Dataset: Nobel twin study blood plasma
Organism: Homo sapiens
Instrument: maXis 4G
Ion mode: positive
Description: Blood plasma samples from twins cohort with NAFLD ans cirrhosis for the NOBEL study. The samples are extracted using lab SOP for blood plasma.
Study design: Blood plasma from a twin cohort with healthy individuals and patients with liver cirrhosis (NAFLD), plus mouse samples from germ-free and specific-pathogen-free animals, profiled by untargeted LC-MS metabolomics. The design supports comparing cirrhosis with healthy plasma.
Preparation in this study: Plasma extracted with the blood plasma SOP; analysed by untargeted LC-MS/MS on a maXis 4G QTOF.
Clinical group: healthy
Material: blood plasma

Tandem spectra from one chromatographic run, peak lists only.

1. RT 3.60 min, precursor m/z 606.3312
159.0932 139
297.1628 91
405.2072 78
407.2540 81
475.2365 95
484.7422 130
519.0377 85
531.7676 109
541.2845 131
606.3337 999

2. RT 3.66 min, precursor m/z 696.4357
89.0585 645
90.0673 248
133.0878 840
291.0327 275
353.2144 291
370.1185 275
448.9367 259
464.2704 259
679.4096 941
696.4321 999

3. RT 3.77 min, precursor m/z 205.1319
84.9601 40
95.0845 47
141.0922 40
142.0341 49
143.0398 40
163.0040 44
163.1196 140
163.8159 47
178.1200 183
205.1339 999

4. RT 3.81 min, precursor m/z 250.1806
84.9579 117
105.0690 120
115.0573 117
133.1007 999
134.1035 442
153.0891 97
167.9993 103
187.0636 103
239.9531 157
250.1795 183

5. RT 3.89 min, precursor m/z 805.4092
159.0841 142
216.1023 250
228.1026 148
240.0615 154
261.9549 151
377.0674 157
674.3177 179
781.0536 151
803.4244 160
805.4133 999

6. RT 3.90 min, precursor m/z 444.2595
83.0211 175
123.1184 492
159.0661 368
216.1247 389
218.1422 161
230.1410 564
277.1411 175
300.1459 164
332.9482 182
444.2624 999

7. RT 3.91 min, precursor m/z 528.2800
86.0969 999
132.1036 377
133.1035 155
166.0643 99
234.1286 128
245.1880 222
251.1455 156
332.2157 127
453.7275 122
462.7311 134

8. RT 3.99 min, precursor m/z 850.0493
307.2574 96
317.9355 112
472.2591 91
485.8282 112
498.0092 114
517.0911 94
676.4919 133
807.9951 999
809.0009 265
850.0425 220

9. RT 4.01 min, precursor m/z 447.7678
89.0602 865
101.0614 464
133.0829 999
144.0761 440
152.0122 409
188.1047 724
221.1359 653
428.2655 598
439.2567 653
446.2240 425

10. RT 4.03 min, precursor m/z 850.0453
89.0608 136
175.9882 208
227.9277 139
245.9362 223
645.1801 145
675.9852 226
714.0134 163
808.0057 999
808.9951 386
850.0510 359

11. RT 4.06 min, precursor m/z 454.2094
86.0959 317
87.0425 125
134.0865 123
169.0996 125
181.0837 144
241.0728 130
255.1185 181
278.1757 999
279.1757 336
452.1570 149

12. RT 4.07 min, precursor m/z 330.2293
198.0791 161
211.0938 170
212.0972 267
213.1023 422
226.0747 369
229.0958 232
241.0955 777
255.1125 259
283.1096 999
301.1192 987

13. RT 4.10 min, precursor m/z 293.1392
211.0846 328
213.1010 302
225.1015 323
227.1156 635
239.1179 252
279.1418 259
284.1298 241
285.1257 377
286.1310 445
293.1420 999

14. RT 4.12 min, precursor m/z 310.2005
85.0284 999
86.0329 83
129.0752 79
147.0784 190
165.0898 101
174.9686 83
249.1144 326
251.1309 113
308.1866 431
310.1988 548

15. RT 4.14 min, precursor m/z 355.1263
83.0893 64
140.9172 56
279.1198 68
311.1296 67
323.0491 70
323.1029 999
324.1053 222
334.0420 68
341.0955 60
355.1244 732

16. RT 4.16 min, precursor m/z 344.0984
107.9918 67
114.9529 64
131.0519 43
143.0982 49
149.0963 999
150.1021 173
153.9979 118
191.1087 554
265.2490 47
344.1024 59

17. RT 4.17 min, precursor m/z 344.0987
79.0533 86
149.0956 999
150.0999 97
153.9977 652
156.0040 68
164.0484 53
191.1058 623
192.1114 188
299.1041 113
344.1012 131

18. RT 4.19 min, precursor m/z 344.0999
146.0569 142
149.0978 999
153.9954 452
159.0903 212
159.1136 189
191.1078 448
215.1196 275
265.0799 157
301.1564 232
342.1612 244

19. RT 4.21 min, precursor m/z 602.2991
138.0535 999
145.0667 260
160.1191 202
168.0659 743
204.0895 917
206.0900 223
255.1103 793
283.2408 301
301.1207 467
301.1585 446

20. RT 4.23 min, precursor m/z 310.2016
85.0276 583
103.0401 202
147.0855 188
157.0418 193
235.1908 193
243.9852 223
249.1135 197
264.0204 241
308.1746 438
310.2045 999

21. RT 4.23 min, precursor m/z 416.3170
211.1186 38
224.0948 28
239.1226 60
254.1227 33
271.1432 85
272.1455 47
299.1389 999
300.1453 150
301.1484 28
416.3158 286

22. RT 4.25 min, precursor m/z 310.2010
85.0281 299
121.1022 99
227.1456 96
238.9339 106
251.1338 200
286.0117 116
292.0308 104
292.1123 134
308.1831 143
310.2046 999

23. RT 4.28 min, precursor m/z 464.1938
131.0536 99
137.0582 87
172.0524 67
203.0708 448
204.0734 88
274.9986 85
288.1595 999
289.1652 339
290.1725 94
464.1955 336

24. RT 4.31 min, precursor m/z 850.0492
245.9373 170
573.1282 139
655.9615 170
675.9746 176
678.8813 167
805.1985 142
808.0021 999
809.0101 189
839.4034 161
850.0408 236

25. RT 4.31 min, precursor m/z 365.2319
95.0879 227
149.0592 208
161.1385 190
213.9695 176
223.1422 185
223.8208 176
243.1717 208
334.6633 264
340.1952 185
347.2265 999

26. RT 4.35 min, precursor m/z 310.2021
83.0260 163
85.0298 479
100.0809 178
121.1005 320
149.0953 241
193.1304 152
253.1111 182
255.1477 178
279.0695 145
310.1997 999

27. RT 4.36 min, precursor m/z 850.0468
104.1085 169
210.1271 113
216.9533 107
226.1631 121
239.0200 118
629.1104 132
676.0092 148
808.0056 999
809.0076 220
850.0371 188

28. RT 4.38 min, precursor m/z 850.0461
80.9447 221
228.9059 192
404.8667 173
413.2992 170
458.0160 188
543.9592 269
600.1574 177
655.9719 199
808.0080 999
808.9986 354

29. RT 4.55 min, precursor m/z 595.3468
83.0237 120
104.1079 123
184.0732 371
285.3430 111
311.1997 116
315.9588 116
384.7219 144
470.2617 221
552.1620 118
595.3518 999

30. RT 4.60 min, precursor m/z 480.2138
80.9514 146
194.0834 313
200.1423 132
201.0571 221
287.1375 832
288.1442 165
299.1386 645
300.1476 289
302.1779 567
480.2100 999

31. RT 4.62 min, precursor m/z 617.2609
186.9597 399
204.9741 630
227.9276 423
245.9370 999
247.9364 537
267.9390 384
269.9393 541
480.2157 871
481.2202 384
540.0001 566

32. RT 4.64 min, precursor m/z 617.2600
139.0881 330
184.0759 531
247.9324 370
269.9359 342
331.9564 397
351.9630 444
393.9641 381
476.0022 692
477.9959 598
540.0067 999

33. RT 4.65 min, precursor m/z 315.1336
105.0307 122
111.1182 134
141.1499 122
149.0603 144
266.9729 140
269.1261 510
269.1795 125
297.1382 217
313.1641 217
315.1369 999

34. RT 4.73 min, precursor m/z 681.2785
152.0690 173
299.0935 117
299.1381 766
300.1436 419
301.1422 116
323.1483 140
369.1356 134
429.1635 999
430.1675 119
431.1780 130

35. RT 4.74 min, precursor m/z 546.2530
154.0600 299
197.0826 999
237.1076 193
273.0958 193
335.1706 161
375.1749 362
386.2177 173
442.4815 161
453.9393 232
504.9265 201

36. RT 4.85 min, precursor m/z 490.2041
112.0780 159
169.0649 124
201.0880 132
229.0869 340
230.0871 189
296.9647 137
314.1768 999
315.1534 157
315.1843 199
395.2537 127

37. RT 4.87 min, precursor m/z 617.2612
184.0765 537
243.9413 514
247.9270 316
287.9469 448
299.1347 386
332.9388 363
393.9646 335
539.9990 999
561.3495 386
617.2581 712

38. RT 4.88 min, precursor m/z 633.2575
241.0998 185
254.0861 187
270.1109 285
271.1108 335
345.1428 999
346.1537 503
347.1228 287
401.3107 345
420.3263 235
600.2647 245

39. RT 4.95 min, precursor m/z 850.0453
84.0791 115
162.9631 105
192.9768 107
296.9181 105
767.6968 112
772.8000 132
807.7792 115
808.0033 999
809.0062 279
816.7280 105

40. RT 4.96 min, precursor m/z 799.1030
201.1028 614
215.1399 999
216.1399 414
217.1377 575
229.1003 565
243.1340 746
299.1379 419
314.1710 799
399.2661 512
427.2415 434

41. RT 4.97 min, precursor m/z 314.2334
85.0296 603
90.0055 77
144.1047 80
152.1469 64
153.1197 71
181.9777 80
199.0841 76
255.1572 317
297.1150 84
314.2361 999

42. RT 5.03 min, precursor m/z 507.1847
136.9236 339
154.9325 270
195.9615 166
213.9646 226
327.1765 151
343.1328 177
423.0915 151
425.1312 226
443.1390 999
466.1630 160

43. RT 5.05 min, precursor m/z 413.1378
142.9384 999
160.9484 162
185.1330 105
197.1365 94
198.1393 143
254.1968 246
271.2017 122
272.2109 161
309.0014 98
353.1612 100

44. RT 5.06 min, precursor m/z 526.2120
136.9216 285
195.9589 166
299.1391 192
407.1105 187
408.1276 189
425.1300 212
443.1389 999
461.1484 240
466.1608 201
503.1803 201

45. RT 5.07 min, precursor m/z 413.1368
142.9382 999
195.0617 117
197.1299 184
214.1703 137
253.2014 172
254.1998 268
255.2006 119
271.2109 115
272.2026 131
411.2024 125

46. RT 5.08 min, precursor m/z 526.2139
136.9229 272
154.9350 134
253.2081 110
351.1678 90
407.1206 167
425.1281 164
431.3027 90
443.1389 999
485.1768 133
502.2006 109

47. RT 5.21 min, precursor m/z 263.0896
99.0524 749
109.0666 795
133.0443 999
162.9978 862
174.0174 817
178.0815 704
186.0961 908
205.1318 704
221.0490 749
261.1927 931

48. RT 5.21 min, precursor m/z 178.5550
115.0538 297
116.0126 306
121.0293 450
134.9516 324
137.9246 315
139.0402 999
145.0484 405
154.0530 729
163.0783 459
177.0125 324

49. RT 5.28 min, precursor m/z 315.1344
85.0298 58
178.0907 28
228.1028 36
243.1129 50
255.1154 27
269.1262 29
270.1080 27
287.1370 30
297.1301 33
315.1363 999

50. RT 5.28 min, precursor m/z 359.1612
81.9627 153
168.0828 149
225.1004 242
232.0000 153
233.1505 149
259.1791 186
275.1568 164
282.1133 171
299.1399 209
359.1646 999

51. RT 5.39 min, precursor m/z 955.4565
251.1243 73
285.1248 289
287.1341 89
299.1360 249
434.1881 84
568.2409 122
569.2461 180
585.2747 999
586.2802 381
587.2880 101

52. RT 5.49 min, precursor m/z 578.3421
95.0522 83
104.1079 575
184.0737 999
515.1764 71
542.3275 490
543.3152 133
558.3056 163
560.3363 490
561.3422 106
562.3343 110

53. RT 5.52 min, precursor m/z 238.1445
109.0630 53
136.1111 103
139.1110 46
148.0790 49
178.1215 532
179.1294 136
194.9845 64
228.0959 42
228.1317 53
238.1422 999

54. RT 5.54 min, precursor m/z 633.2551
163.8748 123
299.1401 999
335.1198 112
364.3235 114
429.1692 127
430.1700 127
436.2507 132
456.3486 134
598.2264 123
633.2571 216

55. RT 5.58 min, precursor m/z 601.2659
184.0733 764
211.1241 130
254.1164 165
271.1460 177
299.1379 999
300.1434 520
301.1604 258
564.3075 347
582.3091 162
584.3281 209

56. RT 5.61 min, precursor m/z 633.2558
189.1021 222
224.1559 228
285.1249 276
299.1404 999
300.1479 283
323.1714 164
427.1461 170
482.1416 180
615.2618 190
633.2582 675

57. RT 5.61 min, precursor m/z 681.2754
223.0822 117
225.1012 215
242.1127 131
271.1433 258
299.1365 999
300.1417 508
369.1459 185
411.1592 215
429.1606 648
430.1657 234

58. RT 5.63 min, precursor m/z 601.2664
84.0811 202
104.1078 202
124.9996 169
184.0743 452
287.1406 173
299.1395 999
300.1425 332
303.1306 171
564.3137 343
582.3199 173

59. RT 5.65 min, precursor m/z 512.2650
76.0388 170
85.0630 134
133.1036 82
184.0742 999
281.2209 81
299.2377 139
339.2670 98
340.2676 92
414.3029 160
512.2648 252

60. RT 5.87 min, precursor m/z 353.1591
97.1008 91
123.1174 106
199.8071 95
223.1707 97
251.1624 127
261.0926 97
298.0125 112
322.0894 121
335.0052 119
353.1580 999

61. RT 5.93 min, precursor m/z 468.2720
201.0859 101
250.2581 110
277.2335 110
296.2630 318
301.1113 113
314.2648 185
386.9492 101
407.2213 340
450.2679 101
468.2705 999

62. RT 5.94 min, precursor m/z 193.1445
82.0618 183
83.0723 999
109.9284 119
114.1368 168
135.0453 244
150.0225 149
150.0638 155
160.0706 161
161.0621 149
170.0882 125

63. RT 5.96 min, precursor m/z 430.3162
149.1310 153
160.9330 138
237.8753 128
265.9423 123
287.2252 130
325.2301 118
326.9254 130
385.1487 128
386.9089 130
430.3138 999

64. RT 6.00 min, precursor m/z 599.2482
210.1089 168
299.1364 210
300.1448 213
314.1273 160
464.1867 195
518.3297 184
581.2336 252
582.2416 187
594.4028 168
599.2487 999

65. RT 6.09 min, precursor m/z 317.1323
162.0758 204
163.0889 253
165.0993 236
172.0725 257
190.0907 239
194.2004 215
261.1148 225
288.1424 289
299.1390 999
300.1161 236

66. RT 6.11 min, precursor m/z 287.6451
86.0945 318
125.0007 449
158.0408 295
174.0525 466
184.0770 602
198.9722 392
216.9773 386
240.1001 675
279.1412 999
286.1332 380

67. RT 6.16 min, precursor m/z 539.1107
104.1080 248
125.0004 65
184.0742 694
450.0969 69
480.0976 90
518.3237 505
519.3306 198
520.3292 74
521.3429 75
539.1123 999

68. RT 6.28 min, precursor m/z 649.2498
198.0926 56
225.1001 94
240.1243 68
252.1264 73
255.1100 57
299.1379 999
300.1442 157
326.1294 79
602.7083 84
649.2450 313

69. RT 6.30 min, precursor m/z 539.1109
104.1061 298
184.0740 433
209.1181 973
210.1185 275
251.1275 551
252.1298 127
451.0938 119
480.0902 152
518.3215 248
539.1123 999

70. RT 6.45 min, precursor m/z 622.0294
125.9905 40
269.9367 52
289.9418 41
291.9439 38
309.9514 36
413.9797 33
477.9855 58
540.0084 125
558.0171 29
622.0275 999

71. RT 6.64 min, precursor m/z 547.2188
175.0846 177
184.0751 336
227.1155 180
229.0971 291
268.1122 237
295.1123 243
341.1147 195
529.2101 846
530.1965 999
531.2130 285

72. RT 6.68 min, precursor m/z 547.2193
184.0729 181
187.0907 183
229.0965 247
256.1048 176
341.1237 207
379.1459 193
512.1987 226
529.2069 614
530.1959 999
531.1942 314

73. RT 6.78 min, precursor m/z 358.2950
82.0703 151
85.0278 204
121.0942 105
147.1105 115
169.1210 115
207.0833 108
305.1570 122
323.9211 105
339.2343 115
358.2988 999

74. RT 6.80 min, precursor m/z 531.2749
111.0468 32
119.0855 999
120.0882 140
133.0659 112
133.1003 26
263.1284 82
397.2039 65
411.1828 26
415.2070 34
531.2720 68

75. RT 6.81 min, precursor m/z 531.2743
111.0463 36
119.0856 999
120.0889 106
133.0663 133
135.0798 51
263.1260 80
264.1288 31
397.1982 53
415.2031 44
531.2719 83

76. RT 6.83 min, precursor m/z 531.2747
119.0838 999
157.0996 172
228.0846 195
276.1205 177
290.1317 172
415.2115 209
456.1716 153
487.2872 158
521.4937 172
531.2774 205

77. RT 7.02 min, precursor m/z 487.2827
86.0972 126
104.1074 887
105.1113 102
184.0719 101
285.2359 119
431.2192 999
432.2198 158
450.3041 85
457.7462 130
487.2896 267

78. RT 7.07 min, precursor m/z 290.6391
104.1078 481
117.0563 306
147.0454 284
184.0751 561
185.0775 379
206.9454 292
216.9767 423
240.0986 999
259.1071 292
282.1345 328

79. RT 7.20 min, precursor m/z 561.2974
104.1067 999
122.0283 153
146.9816 157
178.0004 81
184.0732 81
332.2617 129
485.2402 79
505.2328 825
506.2339 97
561.2982 264

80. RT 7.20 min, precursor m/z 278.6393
104.1079 999
112.9917 746
118.9206 387
135.0815 295
162.9447 249
184.0737 842
192.9559 391
198.9687 364
210.9702 281
270.1384 354

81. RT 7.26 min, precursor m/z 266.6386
86.0976 476
104.1060 436
112.9893 261
118.9187 271
125.0009 259
158.0387 171
167.0430 213
184.0729 999
198.9668 143
240.0967 139

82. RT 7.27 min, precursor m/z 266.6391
81.0727 222
86.0971 409
104.1059 409
112.9917 229
162.9496 326
180.9566 200
184.0710 999
198.9724 303
206.0907 190
240.1000 487

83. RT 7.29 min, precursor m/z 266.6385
95.0881 398
104.1085 999
112.9905 482
124.9974 685
130.9994 384
136.9290 964
167.0438 475
180.9629 719
184.0716 713
192.9586 587

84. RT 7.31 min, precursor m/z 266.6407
131.0033 454
158.0422 579
162.9457 522
172.9549 931
178.0463 659
184.0719 999
227.0959 522
245.1136 465
251.0550 488
259.1329 568

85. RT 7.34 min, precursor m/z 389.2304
151.1160 84
163.0753 66
165.1297 68
171.1108 82
184.0708 76
295.1824 78
336.0730 72
363.2620 84
387.2159 119
389.2273 999

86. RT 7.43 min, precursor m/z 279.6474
86.0973 357
104.1061 128
118.9198 172
124.9998 519
162.9461 125
166.0634 166
184.0735 651
198.9720 120
240.1002 999
241.1009 125

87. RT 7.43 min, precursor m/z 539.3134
86.0961 97
104.1076 47
125.0001 125
146.9822 221
184.0736 999
308.2576 57
337.2742 193
461.2510 37
483.2498 142
539.3150 200

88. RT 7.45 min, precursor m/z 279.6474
86.0961 454
124.9998 244
136.9297 162
162.9454 152
180.9556 149
181.0266 120
184.0737 654
185.0763 123
240.0996 999
241.1029 140

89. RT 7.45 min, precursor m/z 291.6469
86.0955 248
104.1064 302
118.9190 137
124.9991 354
136.9303 190
162.9475 183
166.0647 138
184.0742 796
192.9586 135
240.0999 999

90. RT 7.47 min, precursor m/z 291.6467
86.0967 405
104.1056 282
124.9995 432
162.9482 387
181.0189 171
184.0750 999
198.9680 142
240.1007 483
241.1012 176
249.1900 159

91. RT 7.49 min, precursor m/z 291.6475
104.1066 586
110.9801 185
124.9978 427
136.9296 221
167.0423 189
180.9575 235
184.0715 999
233.1563 189
240.1017 706
249.1810 448

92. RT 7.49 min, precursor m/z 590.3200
86.0949 108
126.0199 102
146.9829 219
184.0765 291
292.1576 87
385.2792 357
401.3641 100
407.2523 123
531.2385 293
590.3285 999

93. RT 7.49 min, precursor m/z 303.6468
79.0541 386
118.9200 386
124.9999 999
131.0048 406
163.0458 514
184.0757 564
198.0554 386
209.0425 386
216.9755 465
240.0998 831

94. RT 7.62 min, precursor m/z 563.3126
86.0951 82
104.1068 790
125.0006 261
146.9834 98
180.9560 35
184.0738 999
507.2487 393
508.2545 97
550.3373 42
563.3130 225

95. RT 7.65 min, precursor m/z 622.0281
212.9165 30
269.9325 28
289.9430 29
331.9688 29
393.9677 48
413.9797 32
475.9995 30
477.9856 42
540.0118 176
622.0286 999

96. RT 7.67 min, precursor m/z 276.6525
104.1063 568
118.8960 396
125.0003 853
129.0236 448
184.0742 542
232.9514 413
240.0975 999
254.9846 336
256.0016 370
258.9646 482

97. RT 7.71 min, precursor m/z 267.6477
98.9832 397
104.1079 344
112.9906 319
118.9207 305
124.9989 517
136.9308 503
181.0244 482
184.0704 999
198.9707 305
240.0999 939

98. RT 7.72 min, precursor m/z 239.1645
123.0799 72
123.1218 37
137.1003 40
161.1297 49
179.1449 999
180.1463 202
181.1583 49
193.1582 76
221.1560 75
239.1664 689

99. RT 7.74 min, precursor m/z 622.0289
184.0750 69
229.9208 40
331.9617 43
393.9750 47
413.9811 41
540.0110 195
540.9952 46
558.0233 46
620.2837 57
622.0305 999

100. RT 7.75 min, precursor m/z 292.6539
86.0976 287
104.1082 304
124.9994 309
136.9270 173
162.9466 441
181.0228 204
184.0722 584
240.0984 999
275.1995 195
277.2109 166
